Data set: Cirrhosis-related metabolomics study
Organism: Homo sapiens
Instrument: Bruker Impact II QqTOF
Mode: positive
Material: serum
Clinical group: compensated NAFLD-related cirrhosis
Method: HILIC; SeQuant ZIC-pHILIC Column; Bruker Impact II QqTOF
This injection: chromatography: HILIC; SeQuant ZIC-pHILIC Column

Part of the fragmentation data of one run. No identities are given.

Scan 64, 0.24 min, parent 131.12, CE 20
{"peaks": [[86.10,999],[89.08,163]]}

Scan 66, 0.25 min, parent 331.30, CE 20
{"peaks": [[91.06,999],[149.03,236]]}

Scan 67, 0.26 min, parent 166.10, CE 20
{"peaks": [[124.09,999]]}

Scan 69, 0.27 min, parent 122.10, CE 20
{"peaks": [[122.10,999]]}

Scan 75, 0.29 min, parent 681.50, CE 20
{"peaks": [[607.40,160],[608.40,95],[663.46,999],[664.46,436],[665.47,158]]}

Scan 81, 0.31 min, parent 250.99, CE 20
{"peaks": [[196.97,619],[223.98,999],[241.99,913],[250.99,580]]}

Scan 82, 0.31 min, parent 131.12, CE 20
{"peaks": [[86.10,999],[89.07,221]]}

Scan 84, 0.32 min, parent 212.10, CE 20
{"peaks": [[212.10,999]]}

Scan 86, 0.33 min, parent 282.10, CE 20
{"peaks": [[73.03,711],[282.11,999]]}

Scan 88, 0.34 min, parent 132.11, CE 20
{"peaks": [[86.10,999],[89.08,293]]}

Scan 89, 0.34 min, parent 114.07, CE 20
{"peaks": [[70.07,999],[114.07,721]]}

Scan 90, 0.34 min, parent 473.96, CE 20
{"peaks": [[464.96,999],[473.97,946]]}

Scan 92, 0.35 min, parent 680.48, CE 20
{"peaks": [[607.40,184],[608.40,89],[663.46,999],[664.47,383],[665.48,102]]}

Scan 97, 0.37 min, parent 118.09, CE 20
{"peaks": [[70.07,217],[72.08,999]]}

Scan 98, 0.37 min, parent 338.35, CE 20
{"peaks": [[338.35,999]]}

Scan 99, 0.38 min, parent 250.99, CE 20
{"peaks": [[196.97,559],[223.98,804],[241.99,999],[250.99,500]]}

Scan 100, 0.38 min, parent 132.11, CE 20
{"peaks": [[86.10,999]]}

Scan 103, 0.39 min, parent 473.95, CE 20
{"peaks": [[473.96,999]]}

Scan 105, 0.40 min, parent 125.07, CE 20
{"peaks": [[84.05,719],[125.08,999]]}

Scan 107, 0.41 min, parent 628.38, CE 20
{"peaks": [[628.38,999]]}

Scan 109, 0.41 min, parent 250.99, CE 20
{"peaks": [[196.97,649],[223.98,999],[241.99,819],[250.99,553]]}

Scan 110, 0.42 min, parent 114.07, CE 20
{"peaks": [[70.07,636],[114.07,999]]}

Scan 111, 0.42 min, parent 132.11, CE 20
{"peaks": [[86.10,999],[89.07,263]]}

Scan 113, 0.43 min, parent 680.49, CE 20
{"peaks": [[607.39,156],[663.46,999],[664.47,422],[665.47,114]]}

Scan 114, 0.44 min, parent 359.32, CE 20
{"peaks": [[163.08,999]]}

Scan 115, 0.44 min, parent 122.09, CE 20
{"peaks": [[122.10,999]]}

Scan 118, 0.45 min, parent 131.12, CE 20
{"peaks": [[84.09,227],[86.10,999]]}

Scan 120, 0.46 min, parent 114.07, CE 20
{"peaks": [[70.07,899],[114.07,999]]}

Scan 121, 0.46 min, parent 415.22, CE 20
{"peaks": [[119.09,999]]}

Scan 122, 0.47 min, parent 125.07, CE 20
{"peaks": [[125.08,999]]}
